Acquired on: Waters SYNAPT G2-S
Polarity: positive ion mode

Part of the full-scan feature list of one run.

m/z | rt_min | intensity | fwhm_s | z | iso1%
717.009 | 5.40 | 9.1e2 | 5 | - | -
471.520 | 5.40 | 7.6e2 | 5 | - | -
274.658 | 5.40 | 6.1e2 | 1 | - | -
216.053 | 5.41 | 5.6e2 | 4 | - | -
449.225 | 5.42 | 5.7e2 | 4 | - | -
360.194 | 5.43 | 6.3e2 | 3 | - | -
447.017 | 5.43 | 6.6e2 | 8 | - | -
662.015 | 5.44 | 1.0e3 | 2 | - | -
195.099 | 5.44 | 8.9e2 | 4 | - | -
609.017 | 5.44 | 6.6e2 | 3 | - | -
388.149 | 5.44 | 5.8e2 | 4 | - | -
500.017 | 5.48 | 8.1e2 | 5 | - | -
503.247 | 5.48 | 7.9e2 | 3 | - | -
445.021 | 5.48 | 7.3e2 | 4 | - | -
492.238 | 5.48 | 6.8e2 | 3 | - | -
268.159 | 5.50 | 1.0e3 | 2 | - | -
238.626 | 5.50 | 9.3e2 | 5 | - | -
359.137 | 5.50 | 9.1e2 | 6 | - | -
165.010 | 5.50 | 8.1e2 | 3 | - | -
228.169 | 5.50 | 6.0e2 | 2 | - | -
664.008 | 5.51 | 5.7e2 | 1 | - | -
245.125 | 5.52 | 5.7e2 | 2 | - | -
472.519 | 5.52 | 7.6e2 | 6 | - | -
292.118 | 5.52 | 7.3e2 | 6 | - | -
336.028 | 5.57 | 7.1e2 | 4 | - | -
477.228 | 5.58 | 6.6e2 | 6 | - | -
393.021 | 5.61 | 1.2e3 | 11 | - | -
606.018 | 5.61 | 7.7e2 | 4 | - | -
308.684 | 5.61 | 6.4e2 | 4 | - | -
245.126 | 5.61 | 7.5e2 | 12 | - | -
550.020 | 5.61 | 7.5e2 | 5 | - | -
347.137 | 5.62 | 5.8e2 | 4 | - | -
474.515 | 5.62 | 5.8e2 | 2 | - | -
503.248 | 5.63 | 8.0e2 | 3 | 1 | 40
608.010 | 5.63 | 6.4e2 | 2 | - | -
130.077 | 5.63 | 6.9e2 | 5 | - | -
306.115 | 5.63 | 5.8e2 | 1 | - | -
1195.994 | 5.63 | 5.7e2 | 2 | - | -
366.180 | 5.64 | 6.5e2 | 2 | - | -
447.238 | 5.65 | 6.8e2 | 17 | - | -
308.686 | 5.67 | 6.2e2 | 3 | - | -
450.013 | 5.69 | 1.2e3 | 8 | - | -
606.015 | 5.69 | 8.2e2 | 5 | - | -
205.147 | 5.71 | 9.6e2 | 3 | - | -
716.008 | 5.72 | 8.5e2 | 8 | - | -
709.018 | 5.72 | 1.0e3 | 5 | - | -
308.684 | 5.72 | 5.7e2 | 4 | - | -
550.023 | 5.73 | 8.5e2 | 4 | - | -
473.517 | 5.73 | 6.7e2 | 4 | - | -
198.632 | 5.74 | 7.4e2 | 2 | - | -
315.114 | 5.74 | 1.2e3 | 7 | 1 | 23
292.118 | 5.74 | 6.8e2 | 7 | - | -
611.006 | 5.75 | 6.1e2 | 5 | - | -
1193.996 | 5.75 | 6.0e2 | 10 | - | -
609.015 | 5.76 | 9.2e2 | 4 | - | -
193.119 | 5.76 | 8.2e2 | 4 | - | -
505.008 | 5.76 | 6.1e2 | 5 | - | -
422.207 | 5.79 | 8.2e2 | 5 | - | -
445.020 | 5.79 | 7.6e2 | 4 | - | -
331.689 | 5.80 | 7.8e2 | 12 | - | -
611.008 | 5.81 | 5.8e2 | 3 | - | -
238.626 | 5.82 | 1.1e3 | 4 | 2 | 51
450.014 | 5.82 | 1.1e3 | 16 | - | -
505.010 | 5.84 | 6.6e2 | 9 | - | -
336.030 | 5.85 | 5.6e2 | 3 | - | -
308.686 | 5.85 | 9.1e2 | 6 | - | -
245.126 | 5.85 | 7.3e2 | 7 | 2 | 39
195.099 | 5.85 | 6.8e2 | 8 | - | -
148.004 | 5.85 | 9.2e2 | 1 | - | -
447.020 | 5.85 | 6.4e2 | 9 | - | -
554.014 | 5.86 | 1.3e3 | 3 | - | -
604.016 | 5.86 | 7.3e2 | 1 | - | -
270.690 | 5.86 | 6.4e2 | 2 | - | -
389.026 | 5.86 | 6.3e2 | 2 | - | -
360.193 | 5.86 | 9.6e2 | 4 | - | -
377.147 | 5.87 | 7.4e2 | 7 | - | -
1034.994 | 5.87 | 6.5e2 | 4 | - | -
664.004 | 5.87 | 6.2e2 | 2 | - | -
503.243 | 5.88 | 6.0e2 | 2 | - | -
409.251 | 5.89 | 6.1e2 | 5 | - | -
359.196 | 5.90 | 9.2e2 | 3 | - | -
479.205 | 5.90 | 8.8e2 | 10 | - | -
710.018 | 5.90 | 7.5e2 | 2 | - | -
556.013 | 5.90 | 5.7e2 | 2 | - | -
449.217 | 5.90 | 5.6e2 | 2 | - | -
422.204 | 5.90 | 8.6e2 | 5 | - | -
709.017 | 5.90 | 8.0e2 | 2 | - | -
553.016 | 5.90 | 7.5e2 | 5 | - | -
125.098 | 5.90 | 6.7e2 | 4 | - | -
611.008 | 5.90 | 6.1e2 | 3 | - | -
1192.000 | 5.90 | 5.9e2 | 18 | - | -
362.138 | 5.91 | 6.2e2 | 3 | - | -
130.077 | 5.92 | 5.7e2 | 4 | - | -
1195.995 | 5.92 | 6.4e2 | 6 | - | -
554.022 | 5.94 | 6.1e2 | 2 | - | -
198.632 | 5.95 | 6.2e2 | 9 | - | -
448.224 | 5.95 | 1.2e3 | 3 | - | -
165.009 | 5.95 | 6.6e2 | 3 | - | -
239.122 | 5.95 | 9.7e2 | 8 | - | -
550.018 | 5.95 | 8.5e2 | 6 | - | -
472.518 | 5.95 | 6.2e2 | 4 | - | -
664.006 | 5.95 | 6.0e2 | 4 | - | -
1193.988 | 5.95 | 5.9e2 | 5 | - | -
245.128 | 5.96 | 6.6e2 | 2 | - | -
228.166 | 5.97 | 8.6e2 | 2 | - | -
660.017 | 5.98 | 1.1e3 | 5 | - | -
148.001 | 5.98 | 8.7e2 | 8 | - | -
410.235 | 5.98 | 7.0e2 | 2 | - | -
550.023 | 6.01 | 8.7e2 | 6 | - | -
716.006 | 6.01 | 8.7e2 | 20 | - | -
363.136 | 6.01 | 6.1e2 | 2 | - | -
447.018 | 6.03 | 7.9e2 | 4 | - | -
205.647 | 6.03 | 6.0e2 | 2 | - | -
465.226 | 6.03 | 5.8e2 | 8 | - | -
238.626 | 6.04 | 1.1e3 | 2 | - | -
190.045 | 6.05 | 5.7e2 | 3 | - | -
656.018 | 6.05 | 6.7e2 | 6 | - | -
717.005 | 6.05 | 1.0e3 | 8 | - | -
331.690 | 6.05 | 8.1e2 | 3 | - | -
245.127 | 6.07 | 6.4e2 | 5 | - | -
347.139 | 6.09 | 5.9e2 | 9 | - | -
447.237 | 6.09 | 1.1e3 | 5 | - | -
325.132 | 6.09 | 6.3e2 | 3 | - | -
717.011 | 6.09 | 5.7e2 | 5 | - | -
492.243 | 6.09 | 1.1e3 | 10 | 1 | 33
489.226 | 6.09 | 5.7e2 | 4 | - | -
709.019 | 6.10 | 7.8e2 | 3 | - | -
256.080 | 6.10 | 5.8e2 | 5 | - | -
664.003 | 6.10 | 5.7e2 | 2 | - | -
445.021 | 6.11 | 8.2e2 | 12 | - | -
148.002 | 6.11 | 8.6e2 | 9 | - | -
472.519 | 6.13 | 6.9e2 | 2 | - | -
245.048 | 6.14 | 5.6e2 | 2 | - | -
603.021 | 6.15 | 1.0e3 | 17 | 1 | 55
447.019 | 6.17 | 8.2e2 | 1 | - | -
391.024 | 6.17 | 1.1e3 | 37 | - | -
148.002 | 6.17 | 6.4e2 | 1 | - | -
1195.987 | 6.17 | 6.0e2 | 3 | - | -
221.013 | 6.18 | 7.9e2 | 5 | - | -
239.122 | 6.18 | 6.9e2 | 11 | - | -
195.099 | 6.19 | 7.4e2 | 11 | - | -
325.134 | 6.19 | 6.3e2 | 10 | - | -
1193.996 | 6.19 | 6.5e2 | 5 | - | -
191.624 | 6.23 | 6.2e2 | 3 | - | -
472.521 | 6.24 | 6.3e2 | 4 | - | -
503.250 | 6.25 | 1.1e3 | 10 | - | -
274.660 | 6.25 | 9.5e2 | 4 | - | -
125.099 | 6.25 | 8.2e2 | 18 | - | -
711.022 | 6.25 | 7.5e2 | 1 | - | -
258.096 | 6.25 | 7.4e2 | 5 | - | -
1195.997 | 6.25 | 8.2e2 | 3 | - | -
325.134 | 6.25 | 6.9e2 | 6 | - | -
472.519 | 6.25 | 7.1e2 | 4 | - | -
148.001 | 6.25 | 6.8e2 | 5 | - | -
422.205 | 6.26 | 9.3e2 | 6 | - | -
556.012 | 6.26 | 7.7e2 | 4 | - | -
389.027 | 6.26 | 6.5e2 | 4 | - | -
608.012 | 6.26 | 6.5e2 | 10 | - | -
130.077 | 6.26 | 6.2e2 | 6 | - | -
150.102 | 6.26 | 5.9e2 | 2 | - | -
554.022 | 6.30 | 7.5e2 | 3 | - | -
324.183 | 6.32 | 6.6e2 | 3 | - | -
388.152 | 6.32 | 6.0e2 | 2 | - | -
554.015 | 6.33 | 1.1e3 | 5 | - | -
336.029 | 6.33 | 7.8e2 | 5 | - | -
245.126 | 6.34 | 9.2e2 | 7 | - | -
606.016 | 6.35 | 8.2e2 | 2 | - | -
176.114 | 6.35 | 6.2e2 | 2 | - | -
315.204 | 6.36 | 8.8e2 | 9 | - | -
198.632 | 6.36 | 7.3e2 | 2 | - | -
432.172 | 6.36 | 6.4e2 | 6 | - | -
493.242 | 6.36 | 6.2e2 | 2 | - | -
529.268 | 6.36 | 6.0e2 | 1 | - | -
498.019 | 6.36 | 5.9e2 | 1 | - | -
1195.989 | 6.36 | 5.7e2 | 6 | - | -
1192.004 | 6.36 | 5.6e2 | 12 | - | -
391.026 | 6.36 | 7.7e2 | 3 | - | -
719.002 | 6.36 | 6.4e2 | 4 | - | -
445.021 | 6.38 | 7.8e2 | 4 | - | -
347.138 | 6.38 | 6.7e2 | 10 | - | -
1197.991 | 6.38 | 6.3e2 | 2 | - | -
479.205 | 6.40 | 1.3e3 | 2 | - | -
1193.998 | 6.40 | 7.0e2 | 12 | - | -
449.216 | 6.40 | 5.8e2 | 7 | - | -
422.204 | 6.42 | 1.2e3 | 5 | 1 | 23
709.018 | 6.42 | 9.4e2 | 6 | - | -
471.521 | 6.42 | 7.4e2 | 4 | - | -
377.146 | 6.42 | 6.6e2 | 10 | - | -
712.020 | 6.42 | 6.4e2 | 3 | - | -
662.015 | 6.43 | 7.0e2 | 4 | - | -
205.648 | 6.43 | 6.9e2 | 3 | - | -
130.076 | 6.43 | 6.1e2 | 3 | - | -
444.219 | 6.43 | 5.8e2 | 5 | - | -
1193.988 | 6.46 | 8.1e2 | 4 | - | -
500.017 | 6.46 | 6.2e2 | 7 | - | -
716.006 | 6.50 | 1.0e3 | 1 | - | -
477.222 | 6.50 | 7.2e2 | 2 | - | -
505.009 | 6.51 | 6.4e2 | 13 | - | -
325.135 | 6.51 | 6.3e2 | 5 | - | -
556.007 | 6.53 | 6.0e2 | 2 | - | -
